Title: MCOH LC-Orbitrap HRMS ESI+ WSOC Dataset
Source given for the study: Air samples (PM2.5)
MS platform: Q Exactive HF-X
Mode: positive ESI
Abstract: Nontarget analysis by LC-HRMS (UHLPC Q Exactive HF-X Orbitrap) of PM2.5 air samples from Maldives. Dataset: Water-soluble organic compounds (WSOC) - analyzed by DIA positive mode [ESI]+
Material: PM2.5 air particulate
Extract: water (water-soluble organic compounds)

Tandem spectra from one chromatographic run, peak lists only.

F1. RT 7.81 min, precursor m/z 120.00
abundant (over 50%): 55.0545 | less abundant (15 to 50%): 83.0930 60.0446 | low abundance (up to 15%): 118.0862 59.0732 58.0654 56.0579 53.0025

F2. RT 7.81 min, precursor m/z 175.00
abundant (over 50%): 138.9928 118.0862 98.9787 91.0594 65.9256 63.9288 62.9292 59.0606 58.0654 | less abundant (15 to 50%): 146.0601 140.9910 139.9685 135.0440 120.0808 116.9859 97.9613 95.0535 93.0742 81.0772 79.0590 72.0808 67.9244 67.0544 65.0387 64.9274 55.0545 53.0389 51.0233

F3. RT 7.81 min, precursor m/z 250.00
abundant (over 50%): 100.1155 59.0606 | less abundant (15 to 50%): 95.0534 91.0594 65.0387 55.0545 | low abundance (up to 15%): 180.0447 159.9759 157.9791 149.9720 141.9654 139.9685 116.9859 115.0543 105.0460 98.0998 96.0487 93.0741 83.0930 81.0772 79.0590 67.9244 67.0543 65.9256 63.9288 62.9292 58.0654 53.0389

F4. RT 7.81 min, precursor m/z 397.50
abundant (over 50%): 100.1155 59.0606 | less abundant (15 to 50%): 83.0931 | low abundance (up to 15%): 101.1177 55.0545

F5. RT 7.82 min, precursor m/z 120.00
abundant (over 50%): 55.0545 | less abundant (15 to 50%): 83.0930 60.0446 | low abundance (up to 15%): 118.0863 59.0732 58.0654 56.0579 53.0025

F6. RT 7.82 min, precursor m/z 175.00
abundant (over 50%): 138.9927 118.0862 98.9787 91.0594 65.9256 63.9287 62.9292 59.0606 58.0654 | less abundant (15 to 50%): 146.0600 140.9908 139.9685 135.0440 120.0808 116.9859 97.9612 95.0534 93.0741 81.0772 79.0590 72.0808 70.0652 67.9244 65.0387 64.9274 55.0545 53.0389 51.0233

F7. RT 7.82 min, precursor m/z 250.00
abundant (over 50%): 100.1155 59.0606 | less abundant (15 to 50%): 91.0594 65.0387 55.0545 | low abundance (up to 15%): 159.9759 157.9791 149.9720 141.9654 139.9684 121.0648 115.0543 105.0460 98.0998 96.0487 95.0535 93.0741 83.0930 81.0772 79.0590 77.0409 67.9244 67.0543 65.9256 63.9288 62.9292 58.0654 53.0389

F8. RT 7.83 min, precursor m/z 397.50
abundant (over 50%): 100.1155 59.0606 | less abundant (15 to 50%): 83.0931 55.0545 | low abundance (up to 15%): 101.1178

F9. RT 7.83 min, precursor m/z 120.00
abundant (over 50%): 55.0545 | less abundant (15 to 50%): 83.0930 60.0446 | low abundance (up to 15%): 118.0862 59.0732 58.0654 56.0579 53.0025

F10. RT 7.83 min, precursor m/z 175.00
abundant (over 50%): 138.9927 118.0862 65.9256 63.9288 62.9292 59.0606 58.0654 | less abundant (15 to 50%): 172.1696 146.0601 140.9909 139.9685 135.0440 120.0808 116.9859 98.9787 97.9612 95.0535 93.0741 91.0594 81.0772 79.0590 72.0808 70.0652 67.9244 65.0387 64.9274 55.0545 51.0233

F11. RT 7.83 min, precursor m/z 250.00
abundant (over 50%): 100.1155 59.0606 | less abundant (15 to 50%): 91.0594 65.0387 55.0545 | low abundance (up to 15%): 159.9759 157.9790 149.9719 141.9654 139.9684 121.0648 116.9859 115.0543 105.0460 98.0998 96.0487 95.0534 93.0741 83.0930 81.0773 79.0590 67.9244 67.0544 65.9256 63.9288 62.9292 58.0654 53.0389

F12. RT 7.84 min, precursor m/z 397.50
abundant (over 50%): 100.1155 59.0606 | less abundant (15 to 50%): 83.0931 55.0545 | low abundance (up to 15%): 101.1178 91.0594
